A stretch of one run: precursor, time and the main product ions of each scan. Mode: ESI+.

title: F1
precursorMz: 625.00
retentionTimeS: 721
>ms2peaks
605.4056   5;
471.3661   6;
443.3340   3;
427.3398   7;
367.1894   10;
358.3465   5;
344.3319   4;
298.2531   4;
290.1908   4;
285.2981   19;
284.2951   100;
279.0938   8;
201.0468   8;
100.0762   4
$$$$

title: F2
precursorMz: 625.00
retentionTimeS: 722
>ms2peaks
605.4067   5;
583.8950   4;
583.3925   5;
483.3473   2;
367.1894   8;
358.3477   3;
344.3310   2;
296.2383   3;
285.2988   19;
284.2953   100;
279.0943   6;
201.0467   6;
124.0878   2;
100.0761   3
$$$$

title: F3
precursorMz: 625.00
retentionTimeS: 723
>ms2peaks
605.9066   4;
605.4059   8;
583.8939   6;
583.3918   10;
501.3657   4;
367.1900   13;
358.3476   5;
344.3317   4;
296.2383   5;
285.2986   18;
284.2955   100;
279.0939   10;
201.0468   10;
100.0759   5
$$$$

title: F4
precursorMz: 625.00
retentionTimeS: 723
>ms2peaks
605.9052   7;
605.4042   13;
583.8946   12;
583.3915   22;
443.3365   7;
367.1894   22;
358.3469   8;
344.3318   8;
296.2381   9;
285.2980   18;
284.2951   100;
279.0938   17;
201.0469   19;
100.0758   8
$$$$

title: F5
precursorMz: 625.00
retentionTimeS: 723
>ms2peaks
605.4047   24;
583.8952   30;
583.3911   49;
383.3138   17;
367.1898   47;
358.3482   16;
344.3322   16;
310.2523   16;
296.2379   24;
285.2995   16;
284.2952   100;
279.0934   36;
201.0467   39;
100.0761   19
$$$$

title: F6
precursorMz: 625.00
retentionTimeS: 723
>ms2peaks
605.4066   42;
583.8943   59;
583.3922   100;
383.3136   29;
367.1903   79;
358.3463   31;
344.3322   31;
324.2699   24;
296.2381   45;
284.2953   75;
279.0937   61;
201.0470   61;
124.0872   23;
100.0761   33
$$$$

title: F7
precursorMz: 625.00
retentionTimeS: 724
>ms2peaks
605.4095   47;
584.3959   27;
583.8959   58;
583.3940   100;
383.3142   28;
367.1905   68;
358.3482   29;
310.2551   27;
296.2397   41;
284.2964   30;
279.0949   62;
201.0469   55;
124.0877   33;
100.0756   63
$$$$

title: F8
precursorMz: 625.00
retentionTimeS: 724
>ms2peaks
605.4058   33;
584.3932   21;
583.8936   61;
583.3920   100;
383.3130   27;
375.3239   19;
367.1893   61;
358.3480   25;
344.3307   22;
310.2529   20;
296.2386   37;
279.0949   53;
201.0470   60;
100.0759   27
$$$$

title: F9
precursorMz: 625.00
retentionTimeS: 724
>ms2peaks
605.4040   28;
584.3946   21;
583.8940   56;
583.3925   100;
443.3363   19;
383.3126   21;
367.1893   55;
358.3478   24;
344.3308   19;
310.2539   21;
296.2384   32;
279.0938   42;
201.0471   47;
100.0760   24
$$$$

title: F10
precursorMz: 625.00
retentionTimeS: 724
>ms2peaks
605.4061   22;
584.3954   23;
583.8936   58;
583.3914   100;
443.3340   18;
383.3131   20;
367.1894   50;
358.3465   22;
344.3305   20;
310.2531   19;
296.2377   37;
279.0937   42;
201.0466   41;
100.0764   21
$$$$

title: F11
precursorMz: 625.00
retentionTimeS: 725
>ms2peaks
605.4064   20;
584.3941   21;
583.8933   60;
583.3915   100;
540.4619   23;
457.3480   14;
367.1891   43;
358.3477   22;
344.3304   15;
310.2532   17;
296.2383   32;
279.0944   44;
201.0468   46;
100.0763   22
$$$$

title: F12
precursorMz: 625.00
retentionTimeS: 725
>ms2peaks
605.4055   16;
584.3939   22;
583.8934   59;
583.3913   100;
540.4616   34;
440.3147   17;
367.1884   42;
358.3462   20;
344.3311   18;
310.2536   16;
296.2371   34;
279.0941   43;
201.0464   43;
100.0761   18
$$$$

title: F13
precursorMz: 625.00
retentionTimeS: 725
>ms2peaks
605.4060   15;
584.3935   20;
583.8925   57;
583.3909   100;
540.4622   47;
440.3159   19;
367.1894   35;
358.3470   19;
344.3315   14;
310.2534   16;
296.2375   30;
279.0935   40;
201.0470   37;
100.0756   16
$$$$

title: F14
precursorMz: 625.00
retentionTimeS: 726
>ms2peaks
584.3953   21;
583.8935   61;
583.3914   100;
541.4666   16;
540.4622   59;
440.3163   16;
367.1890   34;
358.3469   17;
310.2531   15;
298.3106   16;
296.2376   29;
279.0940   34;
201.0471   34;
100.0761   16
$$$$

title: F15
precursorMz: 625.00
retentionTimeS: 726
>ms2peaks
584.3943   21;
583.8937   68;
583.3912   100;
541.4659   18;
540.4617   61;
367.1881   32;
358.3463   17;
344.3307   14;
310.2531   18;
298.3108   23;
296.2373   27;
279.0933   39;
201.0466   36;
100.0758   16
$$$$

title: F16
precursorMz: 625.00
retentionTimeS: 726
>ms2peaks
584.3943   21;
583.8922   60;
583.3914   100;
541.4651   15;
540.4614   58;
443.3342   12;
367.1897   29;
358.3478   15;
310.2533   16;
298.3106   26;
296.2378   23;
279.0941   35;
201.0463   33;
100.0758   15
$$$$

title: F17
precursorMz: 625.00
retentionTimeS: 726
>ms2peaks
584.3940   23;
583.8928   59;
583.3909   100;
541.4663   12;
540.4619   45;
367.1887   25;
358.3469   15;
344.3321   12;
310.2529   14;
298.3106   26;
296.2369   16;
279.0932   27;
201.0463   32;
100.0764   14
$$$$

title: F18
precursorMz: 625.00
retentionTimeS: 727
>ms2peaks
584.3944   24;
583.8932   65;
583.3912   100;
540.4617   33;
367.1892   25;
358.3462   13;
344.3318   12;
310.2535   16;
298.3105   23;
296.2379   18;
290.1912   12;
279.0943   28;
201.0463   27;
100.0756   15
$$$$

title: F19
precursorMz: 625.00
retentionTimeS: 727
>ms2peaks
584.3937   22;
583.8925   64;
583.3914   100;
540.4622   24;
443.3336   11;
367.1898   24;
358.3472   14;
310.2535   15;
298.3103   16;
296.2374   16;
290.1909   13;
279.0933   28;
201.0461   30;
100.0759   13
$$$$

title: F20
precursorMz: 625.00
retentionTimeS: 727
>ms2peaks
584.3951   21;
583.8934   59;
583.3914   100;
540.4636   13;
443.3357   11;
367.1893   20;
358.3466   11;
310.2536   14;
298.3101   12;
296.2383   15;
290.1906   11;
279.0936   27;
201.0467   28;
100.0759   13
$$$$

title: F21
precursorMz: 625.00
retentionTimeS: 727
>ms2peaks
584.3937   21;
583.8929   63;
583.3909   100;
443.3348   11;
367.1889   19;
358.3463   14;
310.2531   15;
296.2385   13;
290.1895   12;
279.0935   24;
242.2476   12;
201.0465   27;
133.0862   10;
100.0763   14
$$$$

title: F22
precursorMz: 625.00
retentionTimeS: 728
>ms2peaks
584.3943   21;
583.8920   58;
583.3904   100;
573.4330   11;
367.1887   17;
358.3460   12;
310.2530   13;
296.2365   12;
290.1904   11;
279.0936   33;
242.2486   14;
201.0462   32;
133.0873   13;
100.0761   14
$$$$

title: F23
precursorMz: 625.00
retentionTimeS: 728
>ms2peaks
584.3954   22;
583.8932   64;
583.3912   100;
573.4343   12;
367.1902   15;
358.3471   12;
319.3012   11;
310.2534   15;
290.1912   12;
279.0938   29;
242.2485   17;
201.0466   28;
133.0877   12;
100.0760   15
$$$$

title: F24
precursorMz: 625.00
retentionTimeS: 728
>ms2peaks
584.3947   22;
583.8929   59;
583.3911   100;
556.4558   13;
367.1894   15;
358.3474   11;
319.3000   18;
310.2533   13;
279.0939   26;
242.2484   14;
201.0469   26;
133.0869   13;
100.0756   13;
95.0857   14
$$$$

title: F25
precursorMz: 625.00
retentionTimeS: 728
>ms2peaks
584.3950   20;
583.8928   61;
583.3909   100;
556.4568   22;
367.1894   15;
319.2994   28;
279.0934   29;
242.2479   13;
201.0470   28;
133.0885   17;
109.1015   15;
100.0759   16;
95.0853   19;
81.0706   13
$$$$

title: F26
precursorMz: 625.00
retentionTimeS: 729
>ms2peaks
584.3936   23;
583.8937   58;
583.3910   100;
573.4362   14;
556.4558   29;
485.3586   13;
451.3170   14;
319.2993   34;
279.0934   30;
201.0462   30;
109.1016   19;
100.0759   17;
95.0858   26;
81.0697   14
$$$$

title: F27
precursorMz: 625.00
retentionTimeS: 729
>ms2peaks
584.3932   20;
583.8926   60;
583.3912   100;
556.4565   33;
522.5970   24;
485.3609   21;
451.3180   18;
319.3003   43;
279.0934   29;
201.0465   29;
133.0877   18;
109.1018   23;
100.0757   18;
95.0860   25
$$$$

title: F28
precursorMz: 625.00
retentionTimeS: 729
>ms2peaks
606.3952   19;
584.3945   25;
583.8928   59;
583.3913   100;
556.4570   39;
523.6017   24;
522.5974   68;
485.3589   26;
451.3187   21;
319.2993   41;
279.0941   31;
201.0464   34;
109.1017   22;
95.0856   29
$$$$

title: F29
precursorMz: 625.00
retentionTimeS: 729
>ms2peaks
606.8950   15;
606.3948   23;
584.3929   20;
583.8928   45;
583.3909   72;
556.4565   25;
523.6011   39;
522.5971   100;
485.3602   21;
319.2995   25;
283.2640   15;
279.0942   26;
201.0468   27;
95.0859   16
$$$$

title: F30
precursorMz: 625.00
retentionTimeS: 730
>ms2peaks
606.8946   15;
606.3947   28;
584.3906   14;
583.8931   28;
583.3907   43;
556.4573   12;
523.5999   37;
522.5969   100;
485.3594   13;
319.3001   11;
283.2627   9;
279.0935   15;
201.0465   16;
133.0879   10
$$$$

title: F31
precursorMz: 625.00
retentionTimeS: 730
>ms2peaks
607.3970   7;
606.8956   19;
606.3938   30;
584.3885   13;
583.8932   21;
583.3903   32;
556.4573   6;
523.6003   35;
522.5966   100;
485.3601   8;
283.2636   7;
279.0936   12;
201.0464   12;
133.0865   6
$$$$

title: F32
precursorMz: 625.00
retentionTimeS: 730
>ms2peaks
607.3972   9;
606.8958   25;
606.3942   38;
584.8857   7;
584.3868   17;
583.8930   17;
583.3909   28;
524.6051   6;
523.6004   37;
522.5969   100;
485.3598   6;
279.0933   9;
201.0465   10;
133.0867   6
$$$$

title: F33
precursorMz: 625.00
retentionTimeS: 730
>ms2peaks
614.3803   5;
607.3977   13;
606.8956   32;
606.3942   50;
584.8831   10;
584.3839   21;
583.8925   15;
583.3915   26;
524.6038   5;
523.6001   35;
522.5971   100;
279.0941   11;
201.0473   11;
133.0863   6
$$$$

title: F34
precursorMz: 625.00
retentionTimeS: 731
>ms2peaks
614.3795   7;
607.3975   16;
606.8948   43;
606.3934   69;
585.3836   6;
584.8836   19;
584.3829   33;
583.8925   16;
583.3907   28;
523.6005   36;
522.5967   100;
279.0937   12;
201.0462   12;
133.0865   7
$$$$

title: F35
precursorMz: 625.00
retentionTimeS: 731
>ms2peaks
607.3968   22;
606.8949   56;
606.3937   90;
585.3838   9;
584.8836   31;
584.3828   53;
583.8928   18;
583.3911   31;
562.3687   11;
523.6005   37;
522.5969   100;
312.3260   12;
279.0933   13;
201.0465   14
$$$$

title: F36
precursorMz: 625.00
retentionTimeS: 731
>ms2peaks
607.3967   22;
606.8956   64;
606.3938   100;
585.3833   15;
584.8827   41;
584.3818   73;
583.8929   18;
583.3905   30;
562.3678   19;
523.6004   33;
522.5970   89;
312.3259   20;
279.0931   14;
201.0465   14
$$$$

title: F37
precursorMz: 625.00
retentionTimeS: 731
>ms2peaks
607.3979   23;
606.8955   62;
606.3940   100;
585.3840   18;
584.8833   56;
584.3821   94;
583.8925   18;
583.3907   30;
562.8704   19;
562.3678   31;
523.5999   27;
522.5969   76;
312.3260   28;
201.0471   15
$$$$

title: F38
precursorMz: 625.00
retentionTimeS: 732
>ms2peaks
607.3970   19;
606.8956   50;
606.3934   80;
585.3845   20;
584.8832   60;
584.3818   100;
583.8937   16;
583.3912   27;
562.8698   27;
562.3677   44;
523.6010   21;
522.5969   59;
312.3259   32;
279.0936   14
$$$$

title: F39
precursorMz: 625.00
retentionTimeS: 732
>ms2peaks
606.8953   35;
606.3937   58;
585.3848   20;
584.8832   58;
584.3820   100;
583.3909   24;
562.8699   34;
562.3677   57;
540.3543   15;
523.6005   15;
522.5973   46;
312.3264   32;
279.0950   14;
201.0467   14
$$$$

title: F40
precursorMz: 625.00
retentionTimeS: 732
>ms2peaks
606.8958   24;
606.3933   39;
585.3843   21;
584.8826   59;
584.3819   100;
583.3912   23;
563.3710   17;
562.8693   46;
562.3676   76;
540.3549   24;
522.5965   40;
312.3257   29;
279.0942   17;
201.0465   15
$$$$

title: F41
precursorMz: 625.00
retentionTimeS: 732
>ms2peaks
606.3931   27;
585.3853   20;
584.8829   57;
584.3812   92;
583.3903   25;
563.3705   20;
562.8692   57;
562.3677   100;
540.8554   24;
540.3544   42;
522.5974   36;
439.3178   17;
312.3264   25;
279.0946   17
$$$$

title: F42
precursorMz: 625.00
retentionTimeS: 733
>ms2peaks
585.3840   14;
584.8828   38;
584.3818   70;
583.3920   23;
563.3708   19;
562.8692   60;
562.3678   100;
540.8560   30;
540.3546   54;
522.5972   29;
439.3179   17;
312.3261   16;
279.0939   16;
201.0459   16
$$$$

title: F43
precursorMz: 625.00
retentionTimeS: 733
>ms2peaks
584.8834   25;
584.3819   48;
583.3906   22;
563.3707   20;
562.8690   56;
562.3680   100;
540.8562   41;
540.3546   70;
522.5970   26;
518.3419   20;
439.3183   17;
279.0941   21;
242.2477   24;
201.0465   21
$$$$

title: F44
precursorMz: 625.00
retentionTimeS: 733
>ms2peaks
584.3842   33;
583.3912   23;
563.3715   21;
562.8695   54;
562.3683   94;
540.8563   58;
540.3547   100;
522.5974   25;
518.8442   20;
518.3417   40;
324.3260   26;
279.0947   21;
242.2481   44;
201.0467   21
$$$$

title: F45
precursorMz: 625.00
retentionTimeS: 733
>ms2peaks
584.3835   18;
583.3922   19;
562.8699   36;
562.3678   65;
541.3580   18;
540.8559   54;
540.3546   100;
522.5975   22;
518.8434   24;
518.3420   50;
324.3264   35;
279.0938   19;
242.2482   58;
201.0466   22
$$$$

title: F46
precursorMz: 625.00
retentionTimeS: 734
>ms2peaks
583.3914   20;
562.8708   25;
562.3681   47;
541.3585   19;
540.8565   57;
540.3548   100;
522.5970   19;
518.8437   36;
518.3415   68;
496.3293   18;
324.3266   44;
279.0935   23;
242.2481   73;
201.0468   23
$$$$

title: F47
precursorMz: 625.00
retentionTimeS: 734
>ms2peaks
583.3929   22;
562.8694   17;
562.3693   35;
541.3574   18;
540.8565   57;
540.3548   100;
522.5977   19;
518.8439   52;
518.3414   93;
496.3286   31;
324.3263   55;
279.0937   26;
242.2481   83;
201.0466   25
$$$$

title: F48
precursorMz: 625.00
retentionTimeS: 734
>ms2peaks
583.3947   21;
562.3693   18;
540.8569   41;
540.3547   74;
519.3450   17;
518.8438   58;
518.3419   100;
496.8307   23;
496.3286   45;
451.3690   16;
324.3265   47;
279.0935   28;
242.2480   73;
201.0467   29
$$$$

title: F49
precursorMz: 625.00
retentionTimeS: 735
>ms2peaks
583.3943   18;
540.8568   28;
540.3554   52;
529.4079   16;
519.3459   18;
518.8433   53;
518.3423   100;
496.8319   28;
496.3288   62;
451.3677   16;
324.3259   34;
279.0938   29;
242.2481   57;
201.0466   30
$$$$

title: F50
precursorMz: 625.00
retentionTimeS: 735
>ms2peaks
583.3926   19;
540.8560   20;
540.3550   35;
529.4070   20;
522.5986   19;
518.8435   57;
518.3414   100;
496.8307   43;
496.3289   81;
474.3154   22;
324.3266   25;
279.0935   36;
242.2479   42;
201.0466   41
$$$$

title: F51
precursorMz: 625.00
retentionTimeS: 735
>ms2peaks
583.3943   19;
540.3548   20;
529.4077   22;
518.8433   45;
518.3430   85;
496.8312   49;
496.3284   100;
474.3152   37;
358.3464   21;
310.2536   21;
308.2386   19;
279.0933   45;
242.2474   22;
201.0466   41
$$$$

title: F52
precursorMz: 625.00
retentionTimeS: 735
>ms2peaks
583.3916   18;
529.4089   20;
518.8442   30;
518.3422   59;
496.8309   50;
496.3291   100;
474.8177   25;
474.3160   49;
358.3458   22;
310.2551   24;
290.1913   20;
279.0944   43;
201.0466   45;
100.0759   20
$$$$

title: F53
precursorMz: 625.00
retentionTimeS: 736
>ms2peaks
529.4079   22;
518.8448   20;
518.3432   38;
496.8300   46;
496.3285   100;
474.8162   28;
474.3157   65;
443.3367   20;
358.3463   27;
310.2539   28;
290.1915   22;
279.0939   51;
201.0466   53;
100.0758   24
$$$$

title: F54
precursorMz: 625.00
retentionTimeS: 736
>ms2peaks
529.4072   27;
496.8305   43;
496.3278   99;
474.8184   46;
474.3155   100;
443.3338   27;
358.3465   40;
310.2531   40;
304.2062   27;
290.1904   32;
279.0931   63;
201.0463   67;
124.0868   25;
100.0755   30
$$$$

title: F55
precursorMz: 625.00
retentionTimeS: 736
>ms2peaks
562.4056   32;
529.4071   28;
496.8309   34;
496.3285   70;
474.8179   46;
474.3160   100;
452.3030   37;
443.3358   28;
358.3466   40;
310.2529   38;
290.1911   42;
279.0938   88;
201.0463   76;
100.0763   35
$$$$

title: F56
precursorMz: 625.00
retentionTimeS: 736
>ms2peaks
562.4070   55;
496.3294   43;
474.8181   46;
474.3176   100;
471.2369   30;
452.3020   49;
443.3358   32;
358.3474   54;
310.2549   48;
290.1912   49;
279.0935   83;
201.0466   82;
124.0875   30;
100.0760   46
$$$$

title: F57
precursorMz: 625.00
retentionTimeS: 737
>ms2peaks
562.4088   76;
485.3815   37;
474.8178   39;
474.3167   88;
452.3039   69;
443.3347   38;
358.3463   60;
310.2533   56;
308.2379   37;
290.1902   57;
279.0939   100;
201.0463   99;
124.0870   36;
100.0761   52
$$$$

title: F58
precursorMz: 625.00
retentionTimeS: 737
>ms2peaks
562.4075   56;
485.3801   34;
471.2369   35;
452.3021   44;
443.3362   34;
358.3470   50;
310.2538   50;
308.2377   36;
292.2067   30;
290.1909   56;
279.0942   90;
201.0468   100;
124.0869   33;
100.0764   45
$$$$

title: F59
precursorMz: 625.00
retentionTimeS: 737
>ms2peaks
608.4605   39;
562.4073   43;
485.3802   43;
471.2376   40;
452.3023   37;
443.3345   37;
358.3458   52;
310.2520   48;
292.2057   32;
290.1911   47;
279.0938   100;
201.0463   92;
124.0876   37;
100.0762   51
$$$$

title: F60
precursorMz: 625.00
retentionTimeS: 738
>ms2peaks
612.4100   27;
608.4605   48;
485.3827   36;
471.2366   35;
443.3354   29;
369.2971   28;
358.3463   39;
356.3299   27;
310.2528   45;
292.2062   27;
290.1901   35;
279.0938   100;
201.0464   88;
100.0756   39
$$$$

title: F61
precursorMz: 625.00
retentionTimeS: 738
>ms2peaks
612.4118   34;
608.4615   70;
485.3812   43;
471.2359   42;
443.3370   31;
358.3470   38;
310.2530   48;
290.1898   41;
279.0942   98;
201.0466   100;
175.0162   37;
124.0878   36;
120.0818   33;
100.0757   45
$$$$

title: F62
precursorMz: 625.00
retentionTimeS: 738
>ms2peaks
612.4122   44;
608.4599   100;
550.4067   45;
485.3803   49;
471.2364   46;
443.3349   39;
310.2535   51;
292.1161   35;
290.1915   37;
279.0934   100;
201.0467   98;
175.0155   57;
124.0870   38;
100.0760   47
$$$$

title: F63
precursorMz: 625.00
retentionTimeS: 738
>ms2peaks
612.4108   34;
609.4633   31;
608.4604   100;
550.4065   35;
485.3798   40;
471.2365   36;
443.3369   26;
310.2543   32;
292.1161   26;
290.1908   30;
279.0934   69;
201.0461   71;
175.0156   63;
100.0756   34
$$$$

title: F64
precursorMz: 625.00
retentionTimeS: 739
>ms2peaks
612.9147   29;
612.4121   41;
609.4636   31;
608.4601   100;
550.4058   31;
485.3802   41;
471.2348   29;
421.2471   31;
310.2526   31;
290.1908   28;
279.0937   66;
201.0461   68;
175.0152   70;
100.0756   29
$$$$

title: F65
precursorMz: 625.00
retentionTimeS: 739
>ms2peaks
612.9142   29;
612.4122   47;
609.4645   35;
608.4599   100;
550.4077   29;
485.3801   37;
471.2362   28;
421.2479   29;
310.2532   26;
304.2072   26;
279.0935   60;
201.0463   63;
175.0159   76;
100.0757   30
$$$$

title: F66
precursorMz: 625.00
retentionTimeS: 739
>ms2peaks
612.9149   28;
612.4110   47;
609.4630   31;
608.4606   100;
491.3626   23;
485.3814   29;
453.3344   26;
310.2524   27;
304.2065   22;
290.1918   24;
279.0939   55;
201.0465   56;
175.0157   62;
100.0762   27
$$$$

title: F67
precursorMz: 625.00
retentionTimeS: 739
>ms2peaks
612.9157   42;
612.4121   55;
609.4631   30;
608.4605   100;
491.3617   34;
485.3807   32;
471.2376   28;
453.3345   34;
310.2527   28;
304.2064   26;
279.0937   61;
201.0468   58;
175.0159   54;
100.0758   30
$$$$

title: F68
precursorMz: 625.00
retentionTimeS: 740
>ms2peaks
612.9133   58;
612.4114   88;
608.4603   100;
491.3610   46;
485.3814   45;
481.3282   39;
471.2361   35;
453.3350   46;
310.2525   44;
290.1898   36;
279.0936   76;
201.0465   85;
175.0154   49;
100.0755   37
$$$$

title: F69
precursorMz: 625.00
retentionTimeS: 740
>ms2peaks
617.4601   53;
612.9131   57;
612.4123   100;
608.4599   85;
491.3604   53;
485.3805   46;
481.3283   57;
471.2371   37;
453.3344   41;
310.2524   46;
290.1903   35;
279.0932   71;
201.0464   71;
100.0761   38
$$$$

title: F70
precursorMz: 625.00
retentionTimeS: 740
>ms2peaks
617.4592   85;
612.9125   63;
612.4108   100;
608.4598   63;
491.3598   59;
485.3810   47;
481.3286   62;
471.2365   33;
310.2521   39;
304.2057   31;
290.1899   31;
279.0931   81;
201.0465   73;
100.0758   34
$$$$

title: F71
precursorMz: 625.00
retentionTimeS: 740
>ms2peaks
618.4632   31;
617.4593   100;
612.9126   55;
612.4125   92;
608.4600   39;
573.4345   30;
561.3770   27;
491.3600   59;
485.3806   35;
481.3288   56;
310.2529   30;
279.0934   58;
201.0465   63;
100.0758   25
$$$$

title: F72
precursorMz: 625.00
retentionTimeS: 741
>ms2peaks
618.4640   28;
617.4597   100;
612.9136   43;
612.4115   73;
608.4615   23;
573.4340   35;
491.3614   46;
485.3813   23;
481.3292   41;
471.2379   21;
310.2533   23;
290.1904   20;
279.0935   42;
201.0464   45
$$$$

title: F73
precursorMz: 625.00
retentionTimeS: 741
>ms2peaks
618.4639   32;
617.4597   100;
612.9133   42;
612.4113   62;
608.4609   17;
573.4338   47;
529.4062   19;
491.3604   41;
485.3812   22;
481.3287   26;
310.2530   17;
279.0939   36;
201.0462   36;
100.0761   16
$$$$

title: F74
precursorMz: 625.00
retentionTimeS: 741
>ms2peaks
618.4631   30;
617.4597   100;
613.4149   14;
612.9127   36;
612.4113   58;
574.4354   16;
573.4332   58;
529.4076   27;
491.3602   27;
485.3805   21;
481.3294   15;
310.2537   16;
279.0936   30;
201.0461   31
$$$$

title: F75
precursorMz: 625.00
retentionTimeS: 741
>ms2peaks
618.4631   29;
617.4595   100;
613.4154   16;
612.9138   41;
612.4114   65;
574.4366   23;
573.4332   77;
529.4070   43;
491.3603   20;
485.3811   28;
441.3521   15;
279.0933   28;
201.0467   31;
100.0760   14
$$$$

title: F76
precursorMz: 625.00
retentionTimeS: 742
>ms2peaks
618.4625   31;
617.4594   98;
613.4167   18;
612.9140   46;
612.4116   73;
574.4367   29;
573.4333   100;
530.4119   16;
529.4065   67;
491.3618   17;
485.3806   42;
441.3514   23;
279.0929   29;
201.0468   29
$$$$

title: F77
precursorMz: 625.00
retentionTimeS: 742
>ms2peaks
618.4622   19;
617.4594   72;
613.4158   17;
612.9130   42;
612.4118   66;
574.4363   30;
573.4331   100;
530.4112   23;
529.4067   83;
485.3801   55;
441.3512   31;
279.0930   27;
201.0464   29;
100.0758   14
$$$$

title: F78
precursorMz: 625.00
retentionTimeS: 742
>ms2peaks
617.4590   47;
613.4161   17;
612.9136   42;
612.4120   65;
574.4368   30;
573.4330   96;
530.4109   27;
529.4068   100;
486.3851   18;
485.3808   75;
441.3513   45;
397.3288   21;
279.0935   25;
201.0467   24
$$$$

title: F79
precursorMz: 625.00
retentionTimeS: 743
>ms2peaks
617.4596   26;
612.9139   37;
612.4115   59;
574.4369   22;
573.4329   74;
530.4105   28;
529.4071   100;
486.3846   21;
485.3810   85;
442.3545   14;
441.3514   60;
397.3280   26;
279.0938   24;
201.0464   23
$$$$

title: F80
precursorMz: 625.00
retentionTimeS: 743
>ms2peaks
613.4158   15;
612.9138   40;
612.4109   59;
574.4364   17;
573.4331   57;
530.4103   27;
529.4067   100;
486.3849   24;
485.3806   100;
442.3550   19;
441.3513   75;
397.3287   35;
279.0932   20;
201.0465   20
$$$$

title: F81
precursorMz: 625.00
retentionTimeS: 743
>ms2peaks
613.4153   11;
612.9136   32;
612.4118   50;
573.4337   35;
530.4108   23;
529.4067   81;
486.3845   24;
485.3811   100;
442.3555   19;
441.3516   78;
397.3284   35;
344.3306   11;
279.0935   17;
201.0462   18
$$$$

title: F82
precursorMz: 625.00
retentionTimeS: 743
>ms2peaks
613.4138   13;
612.9128   33;
612.4108   51;
573.4327   22;
530.4105   19;
529.4066   66;
486.3839   24;
485.3803   100;
442.3545   22;
441.3510   93;
397.3279   39;
344.3295   12;
279.0930   17;
201.0466   18
$$$$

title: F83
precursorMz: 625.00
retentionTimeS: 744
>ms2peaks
613.4156   13;
612.9130   31;
612.4111   49;
550.6286   16;
530.4108   14;
529.4060   52;
486.3835   22;
485.3806   94;
471.2360   14;
442.3539   25;
441.3505   100;
397.3280   41;
279.0933   21;
201.0462   18
$$$$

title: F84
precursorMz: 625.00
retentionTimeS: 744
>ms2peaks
612.9137   27;
612.4106   44;
576.4238   17;
550.6279   36;
529.4072   34;
486.3841   18;
485.3809   76;
471.2357   26;
442.3533   24;
441.3498   100;
397.3281   36;
344.3304   14;
279.0933   20;
201.0462   20
$$$$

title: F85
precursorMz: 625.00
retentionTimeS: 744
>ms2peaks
612.9138   28;
612.4111   42;
576.4236   20;
551.6318   36;
550.6284   88;
529.4070   21;
485.3811   61;
471.2363   55;
442.3513   24;
441.3484   100;
437.3035   19;
397.3287   34;
279.0941   22;
201.0465   20
$$$$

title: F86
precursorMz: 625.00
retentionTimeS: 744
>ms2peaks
612.9138   14;
612.4117   21;
576.4227   14;
551.6310   40;
550.6276   100;
485.3800   22;
471.2360   54;
442.3495   11;
441.3464   49;
437.3027   16;
397.3281   14;
344.3311   11;
279.0929   14;
201.0461   14
$$$$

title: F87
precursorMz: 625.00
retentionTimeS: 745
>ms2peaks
612.9136   8;
612.4117   13;
576.4236   8;
551.6310   41;
550.6277   100;
511.3869   8;
485.3808   7;
472.2391   8;
471.2357   45;
441.3457   22;
437.3021   13;
315.2312   8;
279.0936   10;
201.0465   10
$$$$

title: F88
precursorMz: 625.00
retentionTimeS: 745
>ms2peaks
612.9132   5;
612.4120   9;
552.6353   7;
551.6312   41;
550.6278   100;
511.3856   8;
472.2396   8;
471.2358   38;
441.3444   11;
437.3017   11;
369.2973   4;
315.2318   7;
279.0929   6;
201.0465   7
$$$$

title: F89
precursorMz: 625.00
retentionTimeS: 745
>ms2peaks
612.9147   5;
612.4118   7;
552.6351   7;
551.6313   40;
550.6281   100;
511.3868   7;
472.2393   6;
471.2363   32;
441.3465   5;
437.3019   8;
315.2325   6;
279.0939   6;
256.2644   4;
201.0465   6
$$$$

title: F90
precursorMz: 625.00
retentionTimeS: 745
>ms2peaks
612.9132   4;
612.4120   6;
552.6352   7;
551.6317   40;
550.6285   100;
511.3865   5;
472.2394   4;
471.2364   25;
441.3492   4;
437.3022   6;
315.2325   4;
279.0939   5;
256.2642   8;
201.0464   5
$$$$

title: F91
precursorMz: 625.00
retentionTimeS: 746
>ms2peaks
612.9150   5;
612.4123   8;
552.6346   7;
551.6313   38;
550.6283   100;
511.3865   3;
472.2407   3;
471.2360   18;
437.3023   4;
315.2323   3;
310.2541   3;
279.0933   4;
256.2637   14;
201.0467   5
$$$$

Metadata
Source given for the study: cover crops
Setting: hydroponic
Material: root exudate
Method: UPLC T3 column, positive mode, Q-TOF DIA
Study: CoverCrop RootExudates LCMS/MS DIA
Keywords: cover crops, root exudates
MassIVE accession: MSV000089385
